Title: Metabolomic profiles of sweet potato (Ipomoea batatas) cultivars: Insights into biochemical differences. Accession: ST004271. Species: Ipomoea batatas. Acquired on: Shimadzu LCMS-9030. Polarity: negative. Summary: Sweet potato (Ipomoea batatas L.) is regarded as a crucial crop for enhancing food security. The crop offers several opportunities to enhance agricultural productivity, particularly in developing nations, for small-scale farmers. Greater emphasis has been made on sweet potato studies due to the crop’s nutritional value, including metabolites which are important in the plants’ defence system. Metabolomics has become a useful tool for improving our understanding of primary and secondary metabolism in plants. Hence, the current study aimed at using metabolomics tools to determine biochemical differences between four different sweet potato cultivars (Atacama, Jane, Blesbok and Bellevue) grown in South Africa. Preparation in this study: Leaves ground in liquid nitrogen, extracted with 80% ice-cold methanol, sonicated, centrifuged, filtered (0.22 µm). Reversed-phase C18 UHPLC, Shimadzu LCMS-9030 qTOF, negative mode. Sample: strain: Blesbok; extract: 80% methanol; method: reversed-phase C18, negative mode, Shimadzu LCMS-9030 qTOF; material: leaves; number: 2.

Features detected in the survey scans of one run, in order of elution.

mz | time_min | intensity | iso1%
145.9306 | 0.30 | 8.4e2 | -
219.8453 | 0.49 | 9.1e2 | -
162.8388 | 0.50 | 1.1e3 | -
160.8415 | 0.50 | 1.0e3 | -
226.9661 | 0.50 | 1.8e3 | -
275.9061 | 0.50 | 8.5e2 | -
458.9034 | 0.50 | 9.2e2 | -
380.9266 | 0.51 | 2.3e3 | 34
494.9089 | 0.51 | 2.1e3 | -
322.9419 | 0.51 | 2.0e3 | -
418.8905 | 0.51 | 1.7e3 | -
340.9460 | 0.51 | 1.6e3 | 38
416.8928 | 0.51 | 1.1e3 | -
389.8876 | 0.51 | 1.1e3 | -
376.9111 | 0.51 | 1.9e3 | -
496.9074 | 0.51 | 1.6e3 | -
378.9088 | 0.51 | 1.5e3 | 39
495.9093 | 0.51 | 1.3e3 | -
454.9272 | 0.51 | 1.2e3 | -
234.9347 | 0.51 | 1.0e3 | -
464.8943 | 0.51 | 9.6e2 | -
390.8923 | 0.51 | 8.8e2 | -
377.9122 | 0.51 | 8.3e2 | -
264.9276 | 0.51 | 2.5e3 | 30
263.9317 | 0.51 | 1.6e3 | -
458.8711 | 0.51 | 1.0e3 | -
419.8905 | 0.51 | 9.4e2 | -
462.8955 | 0.51 | 9.4e2 | -
504.9168 | 0.52 | 2.6e3 | -
490.8957 | 0.52 | 1.0e3 | -
544.8995 | 0.52 | 1.8e3 | -
629.8867 | 0.52 | 1.6e3 | -
654.8851 | 0.52 | 1.4e3 | -
859.8591 | 0.52 | 9.2e2 | -
288.9368 | 0.52 | 8.8e2 | -
702.8859 | 0.52 | 2.0e3 | 55
558.9107 | 0.52 | 2.0e3 | -
656.8829 | 0.52 | 1.8e3 | 52
730.8818 | 0.52 | 1.8e3 | -
627.8876 | 0.52 | 1.7e3 | -
630.8863 | 0.52 | 1.5e3 | -
732.8814 | 0.52 | 1.5e3 | 45
903.8522 | 0.52 | 1.4e3 | 65
701.8874 | 0.52 | 1.3e3 | -
616.8991 | 0.52 | 1.3e3 | 57
655.8864 | 0.52 | 1.2e3 | -
816.8649 | 0.52 | 1.2e3 | -
787.8733 | 0.52 | 1.1e3 | -
872.8585 | 0.52 | 1.0e3 | -
930.8499 | 0.52 | 1.0e3 | -
672.8909 | 0.52 | 9.7e2 | -
700.8856 | 0.52 | 9.3e2 | -
513.9064 | 0.53 | 3.2e3 | -
541.9032 | 0.53 | 3.2e3 | -
587.9074 | 0.53 | 2.6e3 | -
628.8859 | 0.53 | 2.2e3 | -
760.8744 | 0.53 | 2.0e3 | 67
560.9089 | 0.53 | 1.9e3 | 49
874.8557 | 0.53 | 1.9e3 | -
758.8756 | 0.53 | 1.8e3 | -
559.9114 | 0.53 | 1.8e3 | -
759.8757 | 0.53 | 1.7e3 | -
646.8954 | 0.53 | 1.6e3 | -
902.8500 | 0.53 | 1.6e3 | -
731.8838 | 0.53 | 1.4e3 | -
674.8903 | 0.53 | 1.4e3 | 48
901.8505 | 0.53 | 1.4e3 | -
817.8661 | 0.53 | 1.3e3 | 62
931.8477 | 0.53 | 1.3e3 | 70
846.8616 | 0.53 | 1.3e3 | 83
988.8356 | 0.53 | 1.2e3 | 75
645.8979 | 0.53 | 1.2e3 | -
673.8902 | 0.53 | 1.0e3 | -
815.8681 | 0.53 | 8.8e2 | -
543.9012 | 0.53 | 2.5e3 | -
626.8865 | 0.53 | 2.2e3 | -
788.8705 | 0.53 | 1.8e3 | 68
402.9176 | 0.53 | 1.7e3 | 41
845.8593 | 0.53 | 1.3e3 | -
987.8341 | 0.53 | 1.1e3 | -
729.8798 | 0.53 | 1.0e3 | -
757.8523 | 0.53 | 1.2e3 | -
417.8928 | 0.53 | 8.6e2 | -
644.8697 | 0.54 | 2.3e3 | -
672.8629 | 0.54 | 2.2e3 | 58
670.8669 | 0.54 | 2.2e3 | -
872.8288 | 0.54 | 1.5e3 | -
624.8625 | 0.54 | 1.1e3 | -
470.9016 | 0.54 | 2.4e3 | 47
510.8816 | 0.54 | 2.1e3 | -
671.8666 | 0.54 | 1.9e3 | -
511.8835 | 0.54 | 1.4e3 | -
840.7964 | 0.54 | 1.2e3 | -
274.0634 | 0.54 | 9.5e2 | -
396.9006 | 0.54 | 2.6e3 | -
398.9001 | 0.54 | 1.8e3 | -
512.8811 | 0.54 | 1.8e3 | -
668.8436 | 0.54 | 1.7e3 | -
669.8468 | 0.54 | 1.3e3 | -
842.8118 | 0.54 | 1.2e3 | -
397.9025 | 0.54 | 1.2e3 | -
752.8036 | 0.54 | 1.2e3 | -
755.8253 | 0.54 | 1.1e3 | -
446.9048 | 0.54 | 8.3e2 | -
276.9560 | 0.55 | 3.0e3 | -
526.8665 | 0.55 | 2.3e3 | 53
754.8116 | 0.55 | 1.9e3 | -
476.8586 | 0.55 | 1.4e3 | -
278.9176 | 0.55 | 1.3e3 | -
130.9834 | 0.55 | 1.3e3 | -
558.8606 | 0.55 | 1.3e3 | -
674.7984 | 0.55 | 1.1e3 | -
478.8560 | 0.55 | 9.3e2 | -
356.9204 | 0.55 | 3.1e3 | 27
638.8247 | 0.55 | 2.7e3 | 54
722.7866 | 0.55 | 2.2e3 | 39
362.8781 | 0.55 | 1.5e3 | -
560.8202 | 0.55 | 1.4e3 | -
448.8383 | 0.55 | 9.6e2 | -
385.0302 | 0.55 | 8.6e2 | -
614.7642 | 0.55 | 8.5e2 | -
608.8055 | 0.55 | 2.9e3 | 38
446.8409 | 0.55 | 1.6e3 | -
444.8792 | 0.55 | 1.5e3 | -
248.8974 | 0.55 | 1.3e3 | -
694.7663 | 0.55 | 1.2e3 | -
289.9493 | 0.55 | 1.2e3 | -
806.7481 | 0.55 | 1.1e3 | -
578.7868 | 0.55 | 8.4e2 | -
382.1357 | 0.56 | 2.5e3 | -
430.8526 | 0.56 | 1.8e3 | 30
514.8146 | 0.56 | 1.5e3 | -
416.8217 | 0.56 | 1.4e3 | -
598.7767 | 0.56 | 1.4e3 | -
692.7653 | 0.56 | 1.3e3 | -
494.8263 | 0.56 | 1.2e3 | -
682.7365 | 0.56 | 1.2e3 | -
600.7772 | 0.56 | 1.2e3 | -
336.1305 | 0.56 | 1.1e3 | -
516.8139 | 0.56 | 1.1e3 | -
684.7369 | 0.56 | 1.1e3 | -
530.8013 | 0.56 | 1.0e3 | -
400.8347 | 0.56 | 3.0e3 | 16
318.8697 | 0.56 | 1.3e3 | -
234.9080 | 0.56 | 9.2e2 | -
128.9591 | 0.57 | 2.2e3 | -
316.8728 | 0.57 | 1.8e3 | -
401.0166 | 0.57 | 1.7e3 | -
232.9114 | 0.57 | 1.5e3 | -
148.9492 | 0.57 | 1.5e3 | -
296.8830 | 0.57 | 1.2e3 | -
545.1131 | 0.57 | 2.1e3 | -
286.8539 | 0.57 | 9.4e2 | -
259.9307 | 0.57 | 9.0e2 | -
427.8538 | 0.57 | 1.3e3 | -
390.8044 | 0.57 | 8.5e2 | -
372.1069 | 0.57 | 8.3e2 | -
118.9302 | 0.57 | 8.3e2 | -
145.9494 | 0.58 | 1.6e3 | -
343.8916 | 0.58 | 1.0e3 | -
175.9684 | 0.58 | 9.6e2 | -
417.8241 | 0.58 | 8.5e2 | -
535.0845 | 0.58 | 1.5e3 | -
113.0239 | 0.58 | 1.1e3 | -
275.0175 | 0.59 | 1.0e3 | -
216.0363 | 0.59 | 1.4e3 | -
488.0672 | 0.59 | 1.1e3 | -
525.0560 | 0.59 | 9.6e2 | -
146.0455 | 0.59 | 2.6e3 | -
162.9395 | 0.59 | 2.4e3 | -
253.0930 | 0.59 | 1.9e3 | -
460.1690 | 0.59 | 1.2e3 | -
390.9880 | 0.59 | 1.0e3 | -
298.1142 | 0.59 | 9.2e2 | -
119.0345 | 0.59 | 9.0e2 | -
446.1529 | 0.60 | 2.4e3 | -
264.9887 | 0.60 | 1.3e3 | -
291.0669 | 0.60 | 1.0e3 | -
276.0328 | 0.60 | 9.4e2 | -
161.0452 | 0.60 | 3.3e3 | -
447.1376 | 0.60 | 2.8e3 | -
365.0846 | 0.60 | 1.3e3 | -
289.0701 | 0.60 | 3.0e3 | -
491.1617 | 0.60 | 1.2e3 | -
418.0075 | 0.60 | 9.2e2 | -
478.0380 | 0.61 | 2.8e3 | -
135.9205 | 0.61 | 1.1e3 | -
455.0135 | 0.61 | 8.7e2 | -
608.2140 | 0.61 | 1.4e3 | -
445.1572 | 0.61 | 1.1e3 | -
395.0601 | 0.61 | 9.3e2 | -
339.0167 | 0.61 | 8.8e2 | -
316.0888 | 0.61 | 1.7e3 | -
607.1061 | 0.61 | 1.1e3 | -
488.1633 | 0.61 | 9.3e2 | -
527.0512 | 0.61 | 8.5e2 | -
289.0695 | 0.62 | 2.6e3 | -
267.0725 | 0.62 | 1.8e3 | -
534.3217 | 0.62 | 1.3e3 | -
480.0361 | 0.62 | 1.3e3 | -
479.0417 | 0.62 | 8.6e2 | -
401.1308 | 0.62 | 1.5e3 | -
415.0423 | 0.62 | 1.5e3 | -
385.1262 | 0.62 | 1.0e3 | -
285.9741 | 0.62 | 9.0e2 | -
513.0152 | 0.62 | 8.6e2 | -
507.1576 | 0.64 | 2.9e3 | 25
195.0508 | 0.64 | 1.8e3 | -
475.1315 | 0.64 | 1.6e3 | -
549.1688 | 0.64 | 1.2e3 | -
454.1177 | 0.64 | 1.2e3 | -
534.3022 | 0.64 | 1.0e3 | -
539.1396 | 0.64 | 8.8e2 | -
365.0789 | 0.64 | 2.4e3 | -
435.1265 | 0.64 | 1.8e3 | -
181.0714 | 0.64 | 1.7e3 | -
149.0452 | 0.65 | 1.4e3 | -
237.0615 | 0.65 | 1.2e3 | -
291.0495 | 0.65 | 1.0e3 | -
254.0518 | 0.65 | 3.1e3 | 14
363.0341 | 0.65 | 1.4e3 | -
390.1107 | 0.65 | 8.9e2 | -
239.0773 | 0.65 | 2.2e3 | -
601.1765 | 0.65 | 2.2e3 | 27
245.0432 | 0.65 | 1.9e3 | -
241.0122 | 0.65 | 1.1e3 | -
223.0461 | 0.65 | 1.0e3 | -
384.0864 | 0.66 | 1.4e3 | -
601.0719 | 0.66 | 1.3e3 | -
337.0780 | 0.66 | 1.2e3 | -
191.2751 | 0.66 | 9.4e2 | -
645.0270 | 0.66 | 9.3e2 | -
229.0487 | 0.66 | 8.6e2 | -
421.0400 | 0.66 | 2.8e3 | -
404.2214 | 0.66 | 2.7e3 | -
110.9849 | 0.66 | 1.4e3 | -
377.0498 | 0.66 | 1.4e3 | -
326.9805 | 0.66 | 9.1e2 | -
391.1061 | 0.66 | 2.9e3 | 17
571.0934 | 0.66 | 2.7e3 | -
226.9965 | 0.66 | 1.9e3 | -
707.0200 | 0.66 | 1.1e3 | -
319.0537 | 0.66 | 1.1e3 | -
115.0032 | 0.67 | 3.1e3 | -
672.0450 | 0.67 | 1.0e3 | -
134.0173 | 0.67 | 8.7e2 | -
254.0156 | 0.67 | 1.9e3 | -
191.3641 | 0.67 | 1.1e3 | -
362.9975 | 0.68 | 2.2e3 | -
644.9896 | 0.68 | 1.3e3 | -
430.8785 | 0.68 | 1.0e3 | -
498.9146 | 0.68 | 8.4e2 | -
259.0226 | 0.68 | 1.6e3 | -
191.4345 | 0.68 | 1.2e3 | -
496.9154 | 0.69 | 2.4e3 | -
584.9949 | 0.69 | 8.9e2 | -
364.9004 | 0.69 | 1.7e3 | -
452.9648 | 0.70 | 1.8e3 | -
400.9544 | 0.70 | 8.4e2 | -
329.9275 | 0.70 | 1.9e3 | -
594.8850 | 0.70 | 1.8e3 | -
682.9483 | 0.70 | 1.5e3 | -
291.9717 | 0.70 | 1.5e3 | -
444.9715 | 0.70 | 8.4e2 | -
415.0058 | 0.70 | 1.6e3 | -
219.0147 | 0.70 | 1.0e3 | -
824.8685 | 0.70 | 8.7e2 | -
459.9628 | 0.71 | 1.3e3 | -
726.8993 | 0.71 | 9.6e2 | -
650.9870 | 0.71 | 1.6e3 | -
550.9318 | 0.71 | 8.9e2 | -
145.0140 | 0.71 | 1.4e3 | -
666.9634 | 0.71 | 1.1e3 | -
374.9977 | 0.71 | 9.1e2 | -
423.0034 | 0.72 | 2.3e3 | -
460.9591 | 0.72 | 1.7e3 | -
452.9723 | 0.72 | 1.6e3 | -
672.9580 | 0.72 | 1.4e3 | -
480.9315 | 0.72 | 1.1e3 | -
444.9729 | 0.72 | 9.9e2 | -
556.9291 | 0.72 | 2.9e3 | -
129.0190 | 0.72 | 2.6e3 | -
433.0032 | 0.72 | 2.5e3 | -
356.9272 | 0.72 | 1.2e3 | -
635.0026 | 0.72 | 8.7e2 | -
442.9749 | 0.73 | 3.0e3 | -
688.9432 | 0.73 | 2.0e3 | 30
473.9148 | 0.73 | 1.7e3 | -
452.9638 | 0.73 | 1.3e3 | -
191.2435 | 0.73 | 1.2e3 | -
629.0044 | 0.73 | 1.0e3 | -
578.9014 | 0.73 | 9.7e2 | -
417.0165 | 0.73 | 9.3e2 | -
470.9597 | 0.73 | 9.0e2 | -
540.9452 | 0.73 | 1.6e3 | -
547.0388 | 0.74 | 2.3e3 | -
112.0117 | 0.74 | 1.4e3 | -
454.9738 | 0.74 | 1.1e3 | -
193.0248 | 0.74 | 3.0e3 | -
326.9439 | 0.74 | 2.7e3 | -
134.0469 | 0.74 | 1.0e3 | -
406.0200 | 0.75 | 9.4e2 | -
443.9762 | 0.75 | 8.7e2 | -
502.9872 | 0.75 | 1.1e3 | -
435.9590 | 0.76 | 1.7e3 | -
371.8829 | 0.76 | 1.3e3 | -
441.0773 | 0.76 | 1.0e3 | -
452.9726 | 0.77 | 1.4e3 | -
191.1176 | 0.77 | 1.6e3 | -
565.0489 | 0.77 | 1.3e3 | -
318.9715 | 0.77 | 1.1e3 | -
205.0353 | 0.78 | 2.4e3 | -
440.0816 | 0.79 | 1.5e3 | -
117.0189 | 0.79 | 1.3e3 | -
191.1534 | 0.79 | 1.3e3 | -
326.9803 | 0.79 | 9.1e2 | -
586.0490 | 0.80 | 9.8e2 | -
513.1157 | 0.80 | 2.3e3 | -
147.0296 | 0.80 | 1.7e3 | -
318.0585 | 0.80 | 1.5e3 | -
191.1334 | 0.80 | 9.6e2 | -
337.0447 | 0.81 | 1.5e3 | -
405.0637 | 0.81 | 9.1e2 | -
319.0077 | 0.82 | 9.3e2 | -
432.1084 | 0.83 | 1.6e3 | -
505.1421 | 0.83 | 1.5e3 | -
415.1464 | 0.83 | 1.6e3 | -
459.1366 | 0.83 | 1.4e3 | -
389.1184 | 0.84 | 1.1e3 | -
333.9270 | 0.84 | 8.6e2 | -
191.1556 | 0.84 | 9.6e2 | -
370.0866 | 0.85 | 1.2e3 | -
388.1183 | 0.87 | 2.6e3 | -
342.1127 | 0.87 | 1.6e3 | -
484.0166 | 0.87 | 1.5e3 | -
133.0504 | 0.87 | 1.1e3 | -
453.1098 | 0.88 | 1.7e3 | -
242.0674 | 0.89 | 8.3e2 | -
545.1263 | 0.90 | 1.4e3 | -
457.0680 | 0.91 | 1.3e3 | -
301.0932 | 0.91 | 1.2e3 | -
355.1248 | 0.92 | 1.3e3 | -
449.0944 | 0.92 | 1.1e3 | -
471.0769 | 0.92 | 1.3e3 | -
297.0981 | 0.93 | 1.1e3 | -
372.1024 | 0.94 | 1.9e3 | -
453.1206 | 0.94 | 9.9e2 | -
309.1186 | 0.94 | 2.3e3 | -
422.0945 | 0.95 | 1.2e3 | -
501.1471 | 0.95 | 1.7e3 | -
127.0030 | 0.96 | 9.2e2 | -
331.0674 | 0.97 | 2.9e3 | -
397.0628 | 1.01 | 8.7e2 | -
429.0890 | 1.02 | 2.1e3 | -
299.0776 | 1.04 | 1.3e3 | -
274.9993 | 1.04 | 9.6e2 | -
345.0841 | 1.07 | 1.3e3 | -
279.1083 | 1.07 | 8.4e2 | -
311.0778 | 1.08 | 9.2e2 | -
395.0295 | 1.09 | 2.0e3 | -
282.0104 | 1.09 | 1.4e3 | -
325.1143 | 1.11 | 1.3e3 | -
300.0210 | 1.11 | 1.9e3 | -
273.0020 | 1.12 | 2.3e3 | -
254.9913 | 1.12 | 8.7e2 | -
164.0719 | 1.12 | 2.1e3 | -
315.0725 | 1.14 | 2.0e3 | -
237.0440 | 1.14 | 8.6e2 | -
463.1100 | 1.15 | 1.2e3 | -
343.0990 | 1.16 | 9.7e2 | -
473.1307 | 1.17 | 9.1e2 | -
404.0852 | 1.17 | 1.1e3 | -
417.1999 | 1.22 | 1.4e3 | -
533.1343 | 1.23 | 8.7e2 | -
503.1416 | 1.24 | 2.9e3 | -
342.0915 | 1.25 | 1.8e3 | -
374.0734 | 1.26 | 9.6e2 | -
431.1134 | 1.26 | 8.4e2 | -
301.0569 | 1.29 | 3.0e3 | 20
353.2754 | 1.30 | 9.0e2 | -
438.0637 | 1.31 | 9.9e2 | -
438.0674 | 1.31 | 1.0e3 | -
420.1450 | 1.32 | 1.6e3 | -
353.5388 | 1.32 | 1.1e3 | -
353.3318 | 1.33 | 8.3e2 | -
353.5687 | 1.33 | 1.3e3 | -
353.6356 | 1.35 | 1.2e3 | -
353.6072 | 1.35 | 1.4e3 | -
353.4399 | 1.35 | 1.1e3 | -
539.1182 | 1.35 | 9.4e2 | -
353.5105 | 1.36 | 1.1e3 | -
747.1435 | 1.36 | 8.6e2 | -
495.9952 | 1.36 | 2.9e3 | -
353.6218 | 1.37 | 1.1e3 | -
353.3029 | 1.37 | 1.0e3 | -
465.0663 | 1.38 | 2.5e3 | -
707.3250 | 1.38 | 1.5e3 | -
353.7860 | 1.38 | 1.0e3 | -
353.7328 | 1.38 | 1.4e3 | -
353.9562 | 1.39 | 9.7e2 | -
